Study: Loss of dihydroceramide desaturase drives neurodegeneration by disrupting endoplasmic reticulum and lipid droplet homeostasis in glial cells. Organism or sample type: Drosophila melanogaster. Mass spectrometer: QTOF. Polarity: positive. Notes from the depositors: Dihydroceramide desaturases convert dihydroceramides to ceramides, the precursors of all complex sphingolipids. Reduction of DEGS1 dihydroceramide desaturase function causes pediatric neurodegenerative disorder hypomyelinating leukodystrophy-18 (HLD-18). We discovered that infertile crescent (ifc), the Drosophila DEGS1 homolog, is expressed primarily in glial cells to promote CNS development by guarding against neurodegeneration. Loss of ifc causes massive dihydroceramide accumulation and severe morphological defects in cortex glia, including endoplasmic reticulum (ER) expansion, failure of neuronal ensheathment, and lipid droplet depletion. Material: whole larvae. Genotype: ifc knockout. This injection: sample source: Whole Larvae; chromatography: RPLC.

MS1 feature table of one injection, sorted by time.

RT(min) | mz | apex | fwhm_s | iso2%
13.43 | 441.298 | 6.2e3 | 83 | -
13.45 | 230.248 | 1.4e3 | 109 | -
13.47 | 706.465 | 3.3e3 | 6 | -
13.49 | 442.302 | 2.3e3 | 71 | -
13.49 | 493.349 | 2.0e3 | 43 | -
13.49 | 52.005 | 1.7e3 | 6 | -
13.51 | 477.359 | 3.3e3 | 7 | -
13.52 | 59.060 | 1.3e3 | 66 | -
13.52 | 361.366 | 1.2e3 | 48 | -
13.53 | 1027.428 | 1.8e3 | 8 | -
13.53 | 507.424 | 1.4e3 | 36 | -
13.55 | 520.436 | 4.6e3 | 65 | -
13.55 | 686.473 | 3.6e3 | 5 | -
13.55 | 1005.445 | 2.0e3 | 7 | -
13.55 | 1049.409 | 1.7e3 | 9 | -
13.55 | 123.090 | 1.7e3 | 27 | -
13.56 | 851.465 | 8.1e3 | 8 | 18
13.56 | 419.316 | 7.8e3 | 67 | -
13.56 | 607.480 | 4.2e3 | 6 | -
13.56 | 908.621 | 2.2e3 | 7 | -
13.56 | 919.452 | 2.0e3 | 8 | -
13.57 | 845.454 | 3.5e3 | 7 | 24
13.57 | 506.420 | 3.3e3 | 72 | -
13.58 | 129.103 | 1.8e3 | 7 | -
13.58 | 740.521 | 6.3e3 | 6 | 16
13.58 | 512.468 | 1.8e3 | 9 | -
13.58 | 608.484 | 1.5e3 | 6 | -
13.58 | 550.482 | 1.3e3 | 7 | -
13.59 | 760.561 | 5.2e3 | 7 | 18
13.61 | 656.426 | 2.0e3 | 14 | -
13.62 | 740.462 | 7.8e3 | 6 | -
13.62 | 742.466 | 1.4e3 | 8 | -
13.63 | 635.448 | 3.6e3 | 15 | -
13.63 | 900.452 | 1.8e3 | 6 | -
13.63 | 831.608 | 1.3e3 | 6 | -
13.63 | 140.143 | 1.3e3 | 190 | -
13.63 | 792.476 | 3.4e3 | 7 | -
13.63 | 860.463 | 2.0e3 | 8 | -
13.63 | 922.434 | 1.2e3 | 8 | -
13.64 | 741.466 | 3.6e3 | 7 | -
13.64 | 782.448 | 1.3e3 | 9 | -
13.65 | 463.353 | 1.8e3 | 24 | -
13.69 | 88.087 | 3.5e3 | 197 | -
13.72 | 732.481 | 7.6e3 | 7 | 12
13.72 | 754.463 | 2.4e3 | 7 | -
13.72 | 64.006 | 1.3e3 | 31 | -
13.74 | 160.181 | 2.6e3 | 136 | -
13.74 | 93.037 | 1.6e3 | 50 | -
13.74 | 803.466 | 1.4e3 | 6 | -
13.76 | 521.455 | 6.0e3 | 7 | -
13.76 | 712.489 | 3.8e3 | 12 | -
13.76 | 710.496 | 1.9e3 | 7 | -
13.77 | 715.452 | 1.5e3 | 6 | -
13.77 | 457.272 | 2.8e3 | 55 | -
13.79 | 478.423 | 4.8e3 | 6 | -
13.79 | 509.324 | 1.4e3 | 30 | -
13.80 | 456.441 | 3.7e3 | 7 | -
13.81 | 118.123 | 2.4e3 | 97 | -
13.81 | 713.492 | 1.6e3 | 11 | -
13.82 | 479.426 | 1.5e3 | 6 | -
13.82 | 123.088 | 2.0e3 | 4 | -
13.84 | 131.112 | 3.4e3 | 137 | -
13.84 | 682.442 | 1.3e3 | 9 | -
13.85 | 731.532 | 2.1e3 | 18 | -
13.86 | 660.460 | 6.2e3 | 9 | 13
13.86 | 656.426 | 2.4e3 | 7 | -
13.87 | 766.478 | 2.3e3 | 10 | -
13.87 | 595.412 | 2.1e3 | 6 | -
13.87 | 463.367 | 1.6e3 | 3 | -
13.88 | 488.394 | 2.4e3 | 21 | -
13.89 | 786.578 | 2.0e3 | 7 | -
13.89 | 847.517 | 1.6e3 | 5 | -
13.90 | 498.415 | 5.8e3 | 6 | -
13.90 | 871.470 | 3.2e3 | 6 | 25
13.90 | 945.469 | 1.8e3 | 7 | -
13.90 | 766.535 | 1.5e3 | 7 | -
13.91 | 490.338 | 1.9e3 | 40 | -
13.91 | 1053.443 | 1.8e3 | 7 | -
13.91 | 1075.425 | 1.6e3 | 8 | -
13.92 | 877.481 | 8.2e3 | 7 | 14
13.92 | 934.637 | 2.1e3 | 6 | -
13.92 | 283.227 | 1.9e3 | 6 | -
13.92 | 1031.460 | 1.3e3 | 6 | -
13.92 | 520.347 | 3.5e3 | 9 | -
13.94 | 668.507 | 2.0e3 | 7 | -
13.94 | 807.502 | 1.3e3 | 5 | -
13.95 | 90.119 | 1.8e3 | 16 | -
13.95 | 463.355 | 1.6e3 | 7 | -
13.96 | 582.544 | 1.3e3 | 27 | -
13.98 | 719.486 | 2.2e3 | 7 | -
13.98 | 763.449 | 2.0e3 | 5 | -
13.98 | 549.415 | 1.3e3 | 20 | -
13.99 | 736.512 | 8.4e3 | 6 | -
13.99 | 139.123 | 2.8e3 | 66 | -
14.01 | 741.468 | 4.5e3 | 6 | -
14.04 | 142.159 | 1.7e3 | 15 | -
14.06 | 780.478 | 2.6e3 | 6 | -
14.08 | 226.952 | 1.4e3 | 33 | -
14.08 | 802.460 | 1.4e3 | 5 | -
14.09 | 660.460 | 6.9e3 | 7 | 14
14.09 | 682.442 | 2.1e3 | 6 | -
14.10 | 463.370 | 1.3e3 | 5 | -
14.11 | 792.494 | 3.7e3 | 6 | 21
14.11 | 912.493 | 1.3e3 | 6 | -
14.11 | 861.497 | 1.2e3 | 7 | -
14.11 | 844.508 | 2.1e3 | 7 | -
14.12 | 498.415 | 3.7e3 | 6 | -
14.12 | 822.484 | 1.9e3 | 7 | -
14.13 | 812.591 | 1.5e3 | 7 | -
14.13 | 983.750 | 1.3e3 | 6 | -
14.13 | 801.553 | 1.3e3 | 6 | -
14.15 | 877.481 | 2.9e3 | 7 | -
14.15 | 738.506 | 2.8e3 | 9 | -
14.15 | 482.405 | 1.3e3 | 68 | -
14.16 | 855.499 | 6.8e3 | 6 | 14
14.16 | 833.517 | 6.4e3 | 7 | -
14.17 | 138.092 | 2.6e3 | 65 | -
14.18 | 85.051 | 2.8e3 | 40 | -
14.18 | 712.490 | 1.3e3 | 9 | -
14.20 | 612.163 | 1.8e3 | 6 | 41
14.24 | 317.241 | 3.5e3 | 182 | -
14.24 | 648.460 | 2.3e3 | 6 | -
14.24 | 288.921 | 1.9e3 | 24 | -
14.26 | 186.222 | 1.7e3 | 65 | -
14.28 | 561.488 | 1.5e3 | 13 | -
14.31 | 768.482 | 3.6e3 | 6 | -
14.31 | 708.458 | 3.6e3 | 6 | -
14.31 | 789.466 | 1.5e3 | 5 | -
14.32 | 716.463 | 3.8e3 | 6 | 22
14.32 | 491.371 | 3.0e3 | 8 | -
14.33 | 745.501 | 2.8e3 | 5 | -
14.33 | 504.355 | 1.7e3 | 16 | -
14.33 | 836.463 | 1.5e3 | 7 | -
14.33 | 730.439 | 1.5e3 | 6 | -
14.34 | 736.560 | 2.2e3 | 6 | -
14.34 | 512.503 | 2.0e3 | 20 | -
14.34 | 507.345 | 1.9e3 | 8 | -
14.34 | 123.090 | 1.9e3 | 26 | -
14.34 | 688.483 | 1.7e3 | 8 | -
14.35 | 767.483 | 4.5e3 | 6 | -
14.35 | 960.654 | 1.4e3 | 7 | -
14.35 | 785.466 | 1.4e3 | 7 | -
14.36 | 897.485 | 2.1e3 | 7 | -
14.36 | 526.433 | 1.4e3 | 33 | -
14.36 | 383.363 | 1.2e3 | 39 | -
14.36 | 903.496 | 6.0e3 | 7 | 17
14.37 | 530.390 | 4.0e3 | 7 | -
14.37 | 695.470 | 1.4e3 | 5 | -
14.38 | 1079.458 | 1.3e3 | 8 | -
14.39 | 524.431 | 4.1e3 | 7 | -
14.39 | 971.483 | 1.4e3 | 7 | -
14.43 | 118.150 | 1.3e3 | 15 | -
14.46 | 333.335 | 1.3e3 | 58 | -
14.48 | 935.751 | 2.7e3 | 4 | -
14.48 | 818.509 | 1.9e3 | 8 | -
14.48 | 517.386 | 1.7e3 | 7 | -
14.50 | 764.521 | 2.3e3 | 5 | -
14.50 | 828.470 | 1.6e3 | 12 | -
14.50 | 123.087 | 1.4e3 | 2 | -
14.51 | 439.378 | 6.0e3 | 5 | -
14.51 | 825.476 | 2.3e3 | 9 | -
14.52 | 257.211 | 5.3e3 | 5 | -
14.52 | 788.474 | 3.1e3 | 9 | -
14.52 | 806.492 | 2.6e3 | 8 | -
14.52 | 846.455 | 2.4e3 | 11 | -
14.52 | 457.389 | 1.5e3 | 6 | -
14.52 | 791.484 | 1.5e3 | 9 | -
14.52 | 836.972 | 1.3e3 | 9 | -
14.52 | 756.458 | 1.3e3 | 11 | -
14.52 | 571.470 | 1.3e3 | 5 | -
14.53 | 1109.246 | 1.9e3 | 5 | -
14.53 | 748.501 | 1.3e3 | 6 | -
14.54 | 734.994 | 2.1e3 | 9 | -
14.54 | 749.503 | 1.9e3 | 6 | -
14.54 | 1102.763 | 1.9e3 | 6 | -
14.54 | 757.992 | 1.6e3 | 7 | -
14.54 | 1177.735 | 1.6e3 | 7 | -
14.54 | 1434.018 | 1.5e3 | 5 | 64
14.54 | 749.560 | 1.3e3 | 10 | -
14.54 | 813.611 | 1.2e3 | 7 | -
14.54 | 1473.010 | 1.2e3 | 5 | -
14.55 | 734.477 | 8.5e3 | 7 | -
14.55 | 902.467 | 6.1e3 | 10 | -
14.55 | 184.073 | 4.5e3 | 7 | -
14.55 | 1113.259 | 2.7e3 | 6 | -
14.55 | 717.018 | 2.7e3 | 7 | -
14.55 | 1437.990 | 2.3e3 | 5 | 46
14.55 | 856.462 | 1.8e3 | 11 | -
14.55 | 1120.750 | 1.7e3 | 7 | -
14.55 | 1498.006 | 1.6e3 | 6 | -
14.55 | 1075.254 | 1.4e3 | 6 | -
14.55 | 1086.252 | 1.4e3 | 6 | -
14.55 | 1460.993 | 1.4e3 | 6 | -
14.55 | 1138.734 | 1.3e3 | 5 | -
14.55 | 1080.772 | 1.2e3 | 6 | -
14.55 | 1430.522 | 7.8e3 | 5 | 13
14.55 | 1419.021 | 4.0e3 | 5 | -
14.55 | 1067.270 | 3.7e3 | 5 | -
14.55 | 1416.005 | 2.9e3 | 5 | 37
14.55 | 723.496 | 2.8e3 | 6 | -
